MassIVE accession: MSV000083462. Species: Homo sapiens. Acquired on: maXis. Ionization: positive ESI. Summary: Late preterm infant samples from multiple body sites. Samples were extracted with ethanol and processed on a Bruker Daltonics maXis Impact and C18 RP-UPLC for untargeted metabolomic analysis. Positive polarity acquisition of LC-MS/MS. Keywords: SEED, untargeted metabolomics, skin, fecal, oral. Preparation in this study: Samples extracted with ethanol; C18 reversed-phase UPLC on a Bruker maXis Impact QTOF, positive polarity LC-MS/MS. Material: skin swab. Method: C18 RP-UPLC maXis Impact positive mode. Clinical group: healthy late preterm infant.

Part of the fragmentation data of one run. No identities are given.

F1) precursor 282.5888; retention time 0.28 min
97.027 16
127.038 24
132.032 13
138.034 16
143.018 34
147.039 12
155.019 55
161.028 35
163.027 13
167.019 13
173.030 100
174.043 19
175.029 17
183.049 21
185.029 44
192.055 43
203.040 29
221.050 19

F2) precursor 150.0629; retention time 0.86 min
77.038 12
78.042 4
95.047 13
105.033 100
106.045 11

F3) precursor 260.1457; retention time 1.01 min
118.046 28
125.096 11
127.050 21
143.107 4
144.061 15
151.070 6
162.080 14
171.085 100
173.046 4
180.090 48
181.052 8
191.056 4
199.064 21
217.074 49
218.080 6
235.084 9

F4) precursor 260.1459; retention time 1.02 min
107.083 6
109.040 5
118.045 22
125.094 10
127.050 26
141.021 6
143.106 8
144.062 23
147.033 7
151.069 10
153.064 5
162.081 17
171.085 100
180.090 61
199.065 25
217.075 57
218.077 5
235.083 9

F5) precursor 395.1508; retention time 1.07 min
183.099 10
199.065 36
204.044 12
210.077 6
217.076 100
218.078 14
233.078 73
234.082 7
235.042 7
235.084 31
251.010 5
253.049 18
255.046 15
271.060 7
341.153 7
359.176 5

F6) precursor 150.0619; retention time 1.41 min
77.037 25
95.049 31
105.036 100
106.047 9
115.005 7
134.955 5

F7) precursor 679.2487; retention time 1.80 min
337.103 57
338.105 11
365.135 100
366.138 25

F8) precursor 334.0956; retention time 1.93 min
105.032 28
149.059 100
150.061 12

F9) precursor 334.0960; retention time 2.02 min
105.032 33
149.058 100
150.065 11
215.024 5

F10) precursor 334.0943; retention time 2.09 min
105.033 19
149.058 100
150.060 12

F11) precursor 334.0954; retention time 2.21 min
105.031 23
149.058 100
150.063 14
197.010 5

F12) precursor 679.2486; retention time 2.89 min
337.103 59
338.109 8
365.135 100
366.137 21

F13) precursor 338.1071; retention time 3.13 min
149.051 29
217.076 31
233.074 42
338.104 100

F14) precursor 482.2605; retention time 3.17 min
105.033 13
205.078 11
207.099 10
227.127 12
237.110 13
239.123 22
265.143 12
267.158 55
281.135 53
282.133 10
482.265 100

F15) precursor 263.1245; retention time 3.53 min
97.069 31
115.053 29
117.070 29
125.095 26
145.062 100
173.060 77
189.041 36
190.059 86
200.071 33
208.140 65
217.088 47
245.072 40
263.126 52

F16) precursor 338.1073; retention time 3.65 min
107.049 42
169.051 46
170.056 100
177.007 29
257.046 29
267.158 77
336.182 39
338.109 93

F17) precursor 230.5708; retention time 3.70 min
56.965 4
77.037 5
95.048 10
105.033 85
106.037 10
149.059 46
150.062 7
160.990 13
163.026 6
179.001 38
180.004 4
181.038 4
197.012 63
198.016 5
215.022 100
216.025 8

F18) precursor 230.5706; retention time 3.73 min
77.037 5
95.048 13
105.033 85
106.036 9
149.059 44
150.061 6
160.990 16
163.027 8
179.001 34
197.011 64
198.015 5
215.022 100
216.025 9

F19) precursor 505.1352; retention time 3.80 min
160.990 11
179.001 18
197.012 26
215.021 54
216.024 7
233.078 19
249.042 14
267.052 56
285.063 100
286.068 11
293.133 11
295.048 85
295.150 14
295.186 9
296.052 14
299.054 9
313.059 90
314.062 16

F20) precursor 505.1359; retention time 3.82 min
179.001 11
197.013 19
215.020 38
216.028 6
233.079 25
249.046 9
267.054 56
285.018 9
285.063 100
286.066 12
293.136 22
293.170 9
295.049 77
295.151 29
295.185 13
296.049 10
313.058 67
314.062 10

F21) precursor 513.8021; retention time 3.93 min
89.058 31
127.039 13
133.088 44
135.117 30
137.097 14
147.078 16
149.055 20
175.147 16
177.112 38
193.162 19
211.169 26
233.076 55
277.104 23
285.062 14
303.113 20
305.134 100
306.137 17
307.149 22

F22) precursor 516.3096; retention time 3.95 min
87.042 10
89.058 38
102.065 13
109.100 15
124.080 15
133.084 37
135.115 10
149.057 10
177.111 20
191.143 12
211.173 11
233.078 29
267.056 10
285.054 9
305.135 100
307.150 24
307.189 21
313.089 10

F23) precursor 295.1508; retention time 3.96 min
105.032 13
105.069 5
107.049 9
135.080 6
149.062 5
160.988 9
179.000 35
197.011 59
214.994 5
215.022 100
216.024 8
233.033 5
267.049 5
285.054 7
293.173 9
295.151 90

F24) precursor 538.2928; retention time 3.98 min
89.058 14
102.065 7
124.080 6
133.085 20
144.076 7
155.100 5
177.113 9
233.079 10
265.103 5
277.103 10
285.067 6
325.123 20
325.190 5
326.124 5
337.102 12
535.284 12
535.782 11
538.296 100

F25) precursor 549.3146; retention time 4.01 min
233.077 12
337.103 100
338.108 17

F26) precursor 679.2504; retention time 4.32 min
335.180 21
337.103 47
338.106 10
351.206 5
363.176 4
365.135 100
365.190 7
366.139 23
367.141 4

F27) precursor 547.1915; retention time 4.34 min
233.078 14
335.182 17
337.103 100
338.108 19

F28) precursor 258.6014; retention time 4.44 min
105.032 100
106.034 11
160.989 8
163.074 44
164.075 5
179.001 22
197.012 25
215.022 51

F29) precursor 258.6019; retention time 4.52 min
95.047 5
105.032 100
106.036 9
160.991 13
163.074 38
164.078 5
179.001 28
197.012 53
209.068 4
215.022 78
216.026 6
229.038 5

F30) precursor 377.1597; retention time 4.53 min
105.032 21
179.001 9
191.058 5
197.012 20
209.068 6
215.022 33
258.100 100
259.101 5
295.084 17
313.094 22

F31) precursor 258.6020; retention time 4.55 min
95.047 5
105.032 100
106.036 9
160.990 10
163.075 37
164.077 5
179.001 23
197.012 42
198.014 5
215.022 62
216.025 5
229.036 4
233.031 4

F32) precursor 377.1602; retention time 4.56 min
105.032 28
160.991 6
179.001 14
191.057 9
197.011 28
197.082 4
209.067 11
215.022 50
255.052 4
258.100 100
295.085 20
313.095 30
314.095 5

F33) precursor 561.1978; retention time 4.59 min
179.001 11
197.012 17
215.022 38
255.052 5
261.107 10
277.072 6
295.084 42
296.089 7
313.094 50
314.096 6
321.165 5
323.079 100
324.083 16
341.089 79
342.093 15
515.188 5

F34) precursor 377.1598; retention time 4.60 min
105.032 20
145.068 8
160.990 7
179.000 22
191.059 10
197.011 35
197.082 24
206.088 11
209.067 10
215.022 61
216.025 5
258.100 100
259.103 5
277.074 8
295.084 46
296.088 7
313.094 25

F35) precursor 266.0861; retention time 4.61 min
105.032 56
130.975 11
132.971 12
148.989 26
150.983 100
151.986 14
163.075 9
168.993 50
191.015 12
194.973 9
200.985 9
205.013 10
207.030 9
209.024 26
212.984 32
230.995 17
235.002 8
253.014 33

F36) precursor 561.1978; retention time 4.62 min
160.991 6
179.002 10
197.011 20
215.022 33
255.055 6
261.109 11
277.072 6
295.084 40
296.087 6
313.094 47
314.098 7
323.079 100
324.084 15
325.083 4
341.089 79
342.094 13
515.192 5

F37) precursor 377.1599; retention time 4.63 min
105.032 22
145.069 8
160.989 8
179.001 19
191.058 11
197.011 38
197.082 21
206.087 11
209.068 10
215.022 64
216.025 5
233.031 6
258.100 100
277.074 8
295.084 46
296.087 5
313.095 24
314.096 4

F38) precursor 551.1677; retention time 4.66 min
163.074 26
179.000 8
197.011 28
215.022 53
255.052 8
261.106 11
277.075 17
295.084 71
296.089 12
313.095 85
314.095 16
331.061 100
332.063 15
333.059 22
337.100 11
515.189 12
549.303 9
549.375 7

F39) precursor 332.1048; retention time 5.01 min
105.032 22
140.012 17
149.059 100
150.062 8
177.026 9

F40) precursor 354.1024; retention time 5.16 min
121.027 43
197.014 63
215.024 100
352.215 44
354.105 63

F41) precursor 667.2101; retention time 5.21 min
335.215 4
337.103 82
338.108 17
353.099 100
354.103 21

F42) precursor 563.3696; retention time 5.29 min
149.058 1
189.108 1
213.110 1
227.126 2
249.147 1
261.107 3
263.054 1
321.168 1
321.200 1
335.177 1
337.102 3
351.177 1
353.099 6
447.271 1
503.298 1
505.305 2
561.335 14
563.370 100

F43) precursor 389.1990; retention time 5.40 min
105.033 14
105.069 100
106.071 13
121.064 19
140.003 64
149.010 13
154.000 41
163.006 48
182.031 13
210.064 16
219.050 22
237.064 27
247.047 14
265.061 17
283.070 14
306.995 22
321.119 27
363.062 13

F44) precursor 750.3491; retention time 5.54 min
195.115 21
211.147 12
253.158 71
254.161 14
271.170 10
313.180 50
314.180 13
373.202 15
395.185 8
409.159 35
410.174 8
433.221 9
515.227 12
575.246 23
635.268 35
636.264 9
695.285 100
696.288 9

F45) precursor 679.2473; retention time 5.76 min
337.103 54
338.109 10
365.135 100
366.137 21
437.193 6
438.186 5
677.422 6

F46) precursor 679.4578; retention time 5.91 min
337.104 26
338.103 5
341.194 3
363.121 6
365.134 55
366.138 12
381.122 3
677.435 4
679.455 100

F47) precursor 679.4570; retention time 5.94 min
337.102 30
338.107 7
363.120 7
365.135 73
365.227 3
366.138 18
367.147 4
677.431 3
679.457 100

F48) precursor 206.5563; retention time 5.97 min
56.966 7
77.037 11
95.047 30
96.050 6
105.034 94
106.039 12
117.002 12
150.982 24
160.990 27
168.989 7
179.000 58
197.011 100

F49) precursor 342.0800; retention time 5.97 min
95.048 7
105.032 100
106.035 8
149.058 70
150.061 6
150.983 19
168.992 10
194.974 4
195.010 13
212.984 16
230.994 6
238.998 19
265.012 7
283.026 24

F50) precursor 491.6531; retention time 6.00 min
105.032 29
149.059 52
150.062 5
197.011 6
215.022 10
267.053 6
285.063 8
334.095 100
335.097 12
371.079 12
389.089 9
475.104 29
476.108 7

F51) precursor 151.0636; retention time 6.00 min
77.037 20
95.048 31
105.034 100
106.037 17
149.059 19

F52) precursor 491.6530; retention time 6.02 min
105.032 33
149.059 56
150.062 6
197.011 6
215.022 11
267.053 7
285.064 8
334.095 100
335.098 12
371.079 13
389.090 9
475.105 29
476.108 8

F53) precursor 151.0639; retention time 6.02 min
77.037 19
95.048 29
105.034 100
106.037 15
149.058 19

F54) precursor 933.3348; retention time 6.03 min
469.046 8
619.222 100
620.226 34
621.223 10
637.232 11

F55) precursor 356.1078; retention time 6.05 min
105.032 45
119.048 9
149.058 100
150.064 6
197.012 7
215.023 12
285.062 4
311.080 5

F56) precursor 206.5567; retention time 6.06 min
77.038 9
95.048 22
105.034 100
106.036 15
149.093 9
150.982 28
160.989 34
168.995 13
179.001 69
197.010 92
198.014 8

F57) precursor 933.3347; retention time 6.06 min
469.045 8
619.221 100
620.225 32
621.222 10
637.231 10
669.327 5

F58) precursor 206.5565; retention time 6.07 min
56.966 7
77.038 21
95.049 25
105.032 100
106.040 8
150.983 24
160.991 20
168.996 11
179.000 53
197.010 93
202.013 12

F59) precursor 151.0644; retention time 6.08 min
77.037 18
95.048 31
105.034 100
106.037 17
149.059 20

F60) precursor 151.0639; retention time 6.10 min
77.037 19
95.048 33
96.051 4
105.034 100
106.037 14
149.059 18

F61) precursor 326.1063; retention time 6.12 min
105.033 55
106.037 6
149.059 100
150.062 7
199.047 14
225.063 11
303.070 4

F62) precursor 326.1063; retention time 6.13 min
95.048 5
105.032 61
106.036 5
149.059 100
150.061 11
163.024 5
199.045 18
200.046 8
225.059 11
269.088 7
303.066 6

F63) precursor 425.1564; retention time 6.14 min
95.084 4
105.030 7
135.115 4
149.057 14
180.989 5
271.071 8
334.097 4
425.156 100

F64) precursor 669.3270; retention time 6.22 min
233.080 5
337.103 100
338.106 23
353.089 7
355.214 10
371.206 5
373.224 49
374.230 7
391.234 15
669.324 9

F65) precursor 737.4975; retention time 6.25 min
149.058 2
227.129 3
421.170 2
423.143 2
423.181 2
674.299 3
734.316 8
735.311 4
735.372 2
737.499 100

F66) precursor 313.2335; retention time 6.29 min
105.032 30
149.059 100
150.061 5
313.235 11

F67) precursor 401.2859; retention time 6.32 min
95.049 1
105.031 1
147.041 1
149.059 4
215.021 4
267.053 1
285.062 1
345.138 3
373.223 1
399.284 1
401.286 100

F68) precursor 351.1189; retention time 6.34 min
105.033 9
133.086 6
149.064 11
215.025 7
329.200 5
351.119 100

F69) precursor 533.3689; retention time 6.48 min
105.034 3
149.058 57
150.061 2
193.086 4
215.020 3
351.144 4
415.284 3
531.364 20
533.365 100

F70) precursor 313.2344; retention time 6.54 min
105.032 27
149.059 100
150.063 7
313.234 11

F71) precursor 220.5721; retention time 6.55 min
77.029 6
95.042 5
105.034 80
106.037 8
150.954 4
150.984 30
155.990 5
160.990 13
168.993 11
179.000 32
197.011 73
198.017 8
215.022 100
216.025 12
217.024 6

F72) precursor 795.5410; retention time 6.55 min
183.115 2
365.138 4
451.140 2
471.197 2
792.464 3
793.449 3
795.538 100

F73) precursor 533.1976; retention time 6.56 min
105.032 78
106.035 7
149.060 7
163.074 68
164.078 7
179.000 4
197.012 8
215.022 12
359.079 5
362.126 88
363.130 11
399.110 12
503.135 100
504.139 33
505.141 6
521.146 13
522.147 5
531.361 7

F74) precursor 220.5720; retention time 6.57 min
56.965 6
77.039 9
95.049 9
104.990 5
105.033 84
106.036 13
117.002 7
150.985 29
160.990 14
168.993 13
179.001 30
180.008 6
197.012 85
198.017 6
209.022 7
215.022 100
216.025 9
